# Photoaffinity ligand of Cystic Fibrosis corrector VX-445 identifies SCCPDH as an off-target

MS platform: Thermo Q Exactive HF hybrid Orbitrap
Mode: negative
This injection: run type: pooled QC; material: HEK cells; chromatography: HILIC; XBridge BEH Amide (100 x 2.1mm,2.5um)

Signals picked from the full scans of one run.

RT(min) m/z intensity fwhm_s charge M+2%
4.52 197.038 7.0e4 2 - -
4.52 263.889 3.8e4 3 - -
4.53 116.003 2.1e5 4 - -
4.53 118.000 1.4e5 3 - -
4.53 96.922 7.4e4 7 - -
4.53 199.035 6.9e4 3 - -
4.53 151.980 2.5e4 3 - -
4.53 167.001 2.4e4 4 - -
4.53 70.946 8.9e4 5 - -
4.53 152.883 4.6e4 7 - -
4.53 215.868 4.2e4 4 - -
4.53 256.994 3.7e4 3 - -
4.53 268.801 2.3e4 5 - -
4.54 209.833 1.2e5 2 - -
4.54 154.928 4.5e4 3 - -
4.54 146.923 2.3e4 22 - -
4.54 282.067 2.2e4 2 - -
4.54 505.011 2.1e4 4 - -
4.54 112.985 2.1e5 11 - -
4.54 127.869 1.4e5 4 - -
4.54 179.840 1.3e5 2 - -
4.54 181.837 1.3e5 2 - -
4.54 280.070 6.0e4 3 - -
4.54 183.834 4.5e4 2 - -
4.54 161.849 4.3e4 3 - -
4.54 278.073 4.3e4 4 - -
4.54 254.997 2.8e4 4 - -
4.54 119.997 2.6e4 3 - -
4.54 177.844 2.5e4 2 - -
4.54 201.032 2.4e4 3 - -
4.54 230.988 2.3e4 4 - -
4.54 153.977 2.1e4 4 - -
4.55 195.816 5.7e4 5 - -
4.55 213.889 4.4e4 3 - -
4.55 163.846 4.0e4 2 - -
4.55 129.866 3.6e4 3 - -
4.55 305.003 2.4e4 2 - -
4.55 150.886 5.4e4 5 - -
4.55 195.805 4.3e4 4 - -
4.55 217.865 2.4e4 5 - -
4.55 195.815 5.0e4 7 - -
4.55 215.886 3.1e4 2 - -
4.56 496.268 3.2e4 5 - -
4.56 441.681 2.8e4 3 - -
4.56 199.799 2.6e4 3 - -
4.56 385.010 2.3e4 4 - -
4.57 439.684 3.3e4 2 - -
4.57 443.678 2.3e4 2 - -
4.58 162.841 1.3e5 2 - -
4.58 119.946 3.1e4 7 - -
4.59 315.833 4.5e4 6 - -
4.59 92.928 1.4e5 2 - -
4.60 317.830 2.8e4 5 - -
4.61 187.860 1.5e5 2 - -
4.62 128.877 3.9e4 6 - -
4.62 170.870 3.9e4 6 - -
4.62 180.899 2.7e4 8 - -
4.62 172.867 2.6e4 7 - -
4.62 102.957 4.1e4 6 - -
4.63 141.867 6.0e4 7 - -
4.63 143.864 3.4e4 8 - -
4.64 188.056 2.2e5 1 - -
4.64 189.858 1.1e5 8 - -
4.64 126.880 5.5e4 7 - -
4.64 178.920 2.2e4 7 - -
4.66 152.002 2.6e4 7 - -
4.66 157.011 2.1e4 11 - -
4.66 192.928 2.3e4 11 - -
4.67 235.926 3.2e4 51 - -
4.67 170.833 4.1e4 8 - -
4.68 246.015 2.9e4 6 - -
4.69 168.836 2.8e4 8 - -
4.69 210.038 4.3e4 6 - -
4.69 267.997 2.6e4 6 1 39
4.69 278.026 3.1e4 5 - -
4.69 277.952 2.8e4 5 - -
4.69 287.981 2.6e4 6 - -
4.70 170.045 2.8e4 8 - -
4.71 256.044 2.3e4 6 - -
4.72 599.321 1.8e5 6 1 7
4.72 144.066 4.5e4 8 - -
4.72 240.876 2.9e4 4 - -
4.72 128.035 7.7e4 8 - -
4.72 182.990 3.0e4 5 - -
4.73 115.003 1.9e5 5 1 -
4.77 271.062 9.4e4 9 1 -
4.77 597.306 3.6e4 7 - -
4.79 208.934 2.4e4 10 - -
4.80 342.076 3.0e4 10 - -
4.80 358.995 2.6e4 37 - -
4.80 142.050 2.4e4 4 - -
4.80 436.196 2.3e4 6 - -
4.81 405.017 3.6e4 38 - -
4.82 264.060 5.2e4 7 - -
4.82 413.210 4.6e4 6 - -
4.82 447.027 2.6e4 11 - -
4.82 451.002 2.4e4 25 - -
4.82 207.104 1.4e5 7 1 -
4.82 271.070 4.0e4 7 - -
4.82 410.192 2.2e4 3 - -
4.83 274.089 1.6e5 9 - -
4.83 94.995 4.2e4 19 - -
4.83 432.173 3.9e4 5 - -
4.83 381.019 2.5e4 18 - -
4.83 247.000 2.4e4 13 - -
4.83 435.192 8.3e4 6 - -
4.83 285.001 4.1e4 10 - -
4.83 320.998 2.3e4 37 - -
4.83 519.026 2.1e4 22 - -
4.83 235.003 4.4e4 9 - -
4.83 101.024 4.3e4 8 - -
4.83 202.997 3.5e4 8 - -
4.83 305.023 3.3e4 14 - -
4.83 368.999 3.3e4 42 - -
4.83 116.995 2.7e4 21 - -
4.83 353.004 2.3e4 15 - -
4.83 384.994 2.1e4 12 - -
4.84 359.056 1.7e5 7 - -
4.84 187.941 1.3e5 11 - -
4.84 116.050 5.5e4 7 - -
4.84 146.045 5.4e4 6 - -
4.84 291.007 5.2e4 38 - -
4.84 144.991 5.1e4 17 - -
4.84 259.001 5.0e4 38 - -
4.84 571.290 4.6e4 5 1 -
4.84 373.010 4.3e4 39 - -
4.84 174.126 4.1e4 7 - -
4.84 393.035 3.6e4 6 - -
4.84 299.016 3.4e4 10 - -
4.84 204.086 3.3e4 7 - -
4.84 463.023 2.7e4 20 - -
4.84 233.004 2.7e4 12 - -
4.84 417.001 2.5e4 14 - -
4.84 415.021 2.3e4 19 - -
4.84 236.999 2.2e4 13 - -
4.84 419.032 2.1e4 15 - -
4.84 443.016 2.1e4 15 - -
4.84 129.019 5.6e4 7 - -
4.84 209.004 4.4e4 15 - -
4.84 308.998 4.2e4 21 - -
4.84 252.994 3.9e4 8 - -
4.84 455.014 3.1e4 29 - -
4.84 431.016 2.8e4 19 - -
4.84 180.989 2.8e4 26 - -
4.84 302.991 2.4e4 9 - -
4.84 212.998 2.3e4 4 - -
4.84 413.026 2.2e4 15 - -
4.84 365.024 2.1e4 13 - -
4.84 451.039 2.1e4 13 - -
4.84 303.007 2.1e4 22 - -
4.85 130.992 4.1e4 22 - -
4.85 172.125 3.5e4 6 - -
4.85 409.217 3.4e4 5 - -
4.85 399.010 2.9e4 19 - -
4.85 371.015 2.6e4 13 - -
4.85 142.992 2.3e4 8 - -
4.85 477.205 2.3e4 4 - -
4.85 249.019 2.3e4 10 - -
4.85 274.996 2.1e4 29 - -
4.85 275.092 2.1e4 9 - -
4.85 154.088 1.3e5 7 - -
4.85 241.010 5.4e4 14 - -
4.85 355.020 4.6e4 17 - -
4.85 349.013 4.1e4 11 - -
4.85 351.005 3.9e4 6 - -
4.85 319.002 3.3e4 29 - -
4.85 383.015 3.2e4 17 - -
4.85 337.029 2.9e4 14 - -
4.85 174.128 2.6e4 6 - -
4.85 162.982 2.6e4 19 - -
4.85 503.180 2.3e4 6 - -
4.85 127.000 2.3e4 14 - -
4.85 223.020 2.3e4 14 - -
4.85 173.118 2.3e4 6 - -
4.86 147.044 5.3e4 7 - -
4.86 317.007 3.9e4 20 - -
4.86 465.018 3.1e4 20 - -
4.86 194.988 2.9e4 38 - -
4.86 435.007 2.1e4 18 - -
4.86 145.014 1.3e5 7 - -
4.86 92.996 1.0e5 20 - -
4.86 176.998 3.9e4 19 - -
4.86 334.998 3.6e4 9 - -
4.86 433.012 3.2e4 19 - -
4.86 437.023 3.0e4 20 - -
4.86 401.005 2.8e4 45 - -
4.86 268.110 2.5e4 7 - -
4.86 283.001 2.5e4 47 - -
4.86 232.932 5.7e4 10 1 -
4.86 267.010 4.6e4 10 - -
4.86 181.991 3.5e4 5 - -
4.86 352.185 2.7e4 6 - -
4.86 186.998 2.4e4 17 - -
4.86 154.992 2.4e4 21 - -
4.86 119.034 2.4e4 9 - -
4.87 94.995 4.5e4 12 - -
4.87 331.023 2.8e4 9 - -
4.87 185.006 2.4e4 10 - -
4.87 269.006 2.2e4 15 - -
4.87 184.007 2.1e4 5 - -
4.87 82.954 2.1e4 8 - -
4.88 229.937 2.6e4 11 - -
4.88 226.995 4.2e4 38 - -
4.88 152.996 3.7e4 40 - -
4.88 387.026 3.2e4 17 - -
4.88 241.113 2.8e4 7 - -
4.88 469.029 2.6e4 17 - -
4.88 232.935 2.5e4 10 - -
4.88 117.019 2.2e4 9 - -
4.88 369.035 2.2e4 12 - -
4.89 232.059 6.0e4 10 - -
4.89 146.987 3.9e4 25 - -
4.89 162.998 3.2e4 18 - -
4.89 483.009 2.6e4 27 - -
4.89 217.029 2.3e4 9 - -
4.89 385.010 2.1e4 24 - -
4.89 172.957 3.1e4 9 - -
4.89 257.100 2.7e4 6 - -
4.89 179.056 2.6e4 9 - -
4.89 418.996 2.1e4 42 - -
4.89 501.036 2.1e4 13 - -
4.90 273.017 3.8e4 18 - -
4.90 123.901 3.1e4 44 - -
4.90 276.991 2.9e4 30 - -
4.90 254.990 2.1e4 13 - -
4.90 215.033 6.0e4 10 - -
4.90 172.117 3.0e4 2 - -
4.90 308.023 2.5e4 5 - -
4.90 445.176 4.2e4 7 1 -
4.91 170.987 5.3e4 42 - -
4.91 318.052 5.1e4 10 - -
4.91 146.965 4.3e4 13 - -
4.91 308.097 4.1e4 6 - -
4.91 230.080 2.5e4 6 - -
4.92 515.015 2.2e4 19 - -
4.92 297.995 5.2e4 5 - -
4.92 299.992 3.2e4 6 - -
4.93 106.041 2.9e4 2 - -
4.93 435.147 2.5e4 5 - -
4.93 296.074 4.3e4 6 - -
4.94 143.045 2.5e4 6 - -
4.94 301.012 2.4e4 18 - -
4.94 269.055 8.3e4 6 1 28
4.95 233.078 2.8e4 5 - -
4.95 170.833 2.3e4 4 - -
4.96 154.062 6.5e4 4 - -
4.96 164.835 6.4e4 5 - -
4.96 160.841 2.1e5 4 - -
4.96 162.838 2.1e5 5 - -
4.96 187.860 2.4e4 3 - -
4.97 276.018 6.5e4 5 - -
4.97 131.090 2.4e4 6 - -
4.97 198.074 3.1e4 4 - -
4.98 242.078 2.4e4 10 - -
4.99 174.036 3.5e4 2 - -
5.00 367.004 2.9e4 22 - -
5.00 495.029 2.1e4 20 - -
5.01 176.044 1.1e5 6 - -
5.01 242.028 6.5e4 7 - -
5.02 88.040 2.3e5 6 1 -
5.02 132.029 2.5e4 4 - -
5.02 393.053 6.4e4 6 1 -
5.02 115.003 4.7e4 6 - -
5.03 371.071 2.1e5 4 - -
5.03 112.040 5.9e4 6 - -
5.03 568.101 4.9e4 4 1 -
5.03 156.030 5.8e4 6 - -
5.03 220.988 4.0e4 6 - -
5.03 349.089 3.9e4 4 - -
5.03 424.990 3.2e4 5 - -
5.03 231.999 2.8e4 9 - -
5.04 114.019 1.0e5 6 - -
5.04 268.963 6.7e4 5 - -
5.04 188.981 3.1e4 7 - -
5.04 403.008 3.0e4 4 - -
5.04 139.051 2.3e4 5 - -
5.04 372.074 2.9e4 4 - -
5.04 307.002 2.3e4 44 - -
5.04 273.966 6.3e4 7 - -
5.04 263.937 3.2e4 8 - -
5.05 264.010 7.9e4 9 - -
5.06 415.034 3.4e4 6 - -
5.06 259.018 2.8e4 8 - -
5.07 341.953 2.6e4 6 - -
5.08 243.062 4.9e4 7 - -
5.09 146.938 7.1e4 29 - -
5.09 331.998 2.4e4 11 - -
5.11 158.846 2.2e4 7 - -
5.11 187.037 7.3e4 6 - -
5.11 325.065 3.5e4 4 - -
5.11 170.833 2.7e4 7 - -
5.11 197.066 7.4e4 7 - -
5.12 187.860 5.5e4 7 - -
5.13 189.858 3.7e4 7 - -
5.13 141.867 2.1e4 7 - -
5.14 280.104 5.3e4 4 - -
5.14 185.993 5.8e4 6 - -
5.14 430.084 2.8e4 3 - -
5.14 346.974 2.3e4 3 - -
5.14 280.927 2.1e4 4 - -
5.14 279.060 2.0e5 4 1 -
5.14 347.047 4.0e4 6 - -
5.15 196.022 1.7e5 7 - -
5.15 253.908 1.1e5 4 1 62
5.15 257.078 3.5e4 4 - -
5.15 227.960 4.7e4 6 - -
5.15 247.994 2.7e4 6 - -
5.15 378.985 2.5e4 4 - -
5.16 308.099 7.9e4 6 1 -
5.16 217.931 3.2e4 5 - -
5.17 213.013 8.4e4 6 - -
5.17 295.947 3.5e4 6 - -
5.18 104.025 2.3e4 50 - -
5.23 157.011 2.3e4 8 - -
5.24 102.957 2.8e4 6 - -
5.25 198.074 7.4e4 5 - -
5.25 180.973 2.2e4 7 - -
5.25 215.033 2.0e5 5 1 35
5.25 146.965 5.0e4 6 - -
5.25 151.060 1.1e5 6 - -
5.25 361.107 4.5e4 4 - -
5.25 344.005 3.3e4 6 - -
5.25 248.960 2.1e4 7 - -
5.25 497.082 2.1e4 4 - -
5.26 242.052 4.0e4 6 - -
5.26 265.989 3.4e4 4 - -
5.26 429.094 3.4e4 4 - -
5.26 350.072 2.6e4 4 - -
5.26 411.993 2.1e4 5 - -
5.26 276.018 1.2e5 6 - -
5.26 282.084 1.1e5 5 1 -
5.28 95.025 2.2e4 51 - -
5.28 204.004 2.1e4 2 - -
5.29 231.023 6.6e4 2 - -
5.29 116.035 5.8e4 3 - -
5.29 293.049 3.0e4 6 - -
5.29 326.109 9.7e4 2 1 -
5.29 98.025 4.4e4 3 - -
5.29 315.081 3.8e4 2 - -
5.29 74.025 2.9e4 3 - -
5.30 214.033 1.1e5 3 - -
5.30 269.088 3.8e4 2 - -
5.30 179.056 1.1e5 6 1 -
5.30 107.025 3.6e4 47 - -
5.30 208.072 2.5e4 7 - -
5.31 331.055 2.5e4 2 - -
5.31 381.956 2.1e4 2 - -
5.31 225.061 3.0e4 6 - -
5.32 214.048 2.8e4 3 - -
5.32 230.007 1.0e5 3 - -
5.32 481.892 4.1e4 2 - -
5.32 397.930 3.8e4 2 - -
5.32 532.793 4.6e4 3 - -
5.32 616.755 3.7e4 3 - -
5.32 565.853 3.5e4 3 - -
5.33 649.815 2.4e4 3 - -
5.33 784.679 2.4e4 3 - -
5.34 129.962 8.4e4 2 - -
5.36 919.608 2.3e4 3 - -
5.36 129.962 1.7e5 1 - -
5.38 792.666 2.1e4 6 - -
5.39 761.172 3.7e4 3 2 -
5.39 1013.057 3.1e4 8 - -
5.39 804.152 2.6e4 3 - -
5.40 885.614 2.2e5 8 - -
5.40 381.847 1.4e5 4 1 -
5.40 720.687 8.0e4 6 - -
5.40 844.134 7.2e4 7 - -
5.40 674.710 5.2e4 2 - -
5.40 719.691 4.8e4 7 - -
5.40 717.192 2.9e4 3 - -
5.40 676.708 2.6e4 5 - -
5.40 930.094 2.4e4 7 2 -
5.40 758.672 1.6e5 7 - -
5.40 972.573 6.6e4 6 - -
5.40 970.076 5.2e4 6 - -
5.40 718.192 3.2e4 5 - -
5.41 968.575 2.0e5 7 - -
5.41 1011.556 1.0e5 7 1 66
5.41 1010.556 7.1e4 7 - -
5.41 802.153 6.1e4 6 - -
5.41 843.135 4.5e4 7 - -
5.41 887.114 4.3e4 7 1 -
5.41 969.077 2.9e4 7 - -
5.41 846.133 2.3e4 6 - -
5.41 636.725 6.9e4 6 - -
5.41 885.116 5.2e4 5 - -
5.41 300.878 4.7e4 4 - -
5.41 1011.057 3.1e4 6 - -
5.42 843.632 2.1e5 7 1 -
5.42 804.649 8.6e4 6 1 -
5.42 928.096 5.2e4 7 1 -
5.42 1014.055 2.6e4 4 - -
5.42 842.633 2.0e5 6 - -
5.42 759.671 1.7e5 8 1 -
5.42 926.595 1.2e5 6 - -
5.42 552.762 8.7e4 5 - -
5.42 675.709 6.1e4 5 - -
5.42 971.075 4.4e4 5 2 -
5.43 970.574 2.0e5 7 1 -
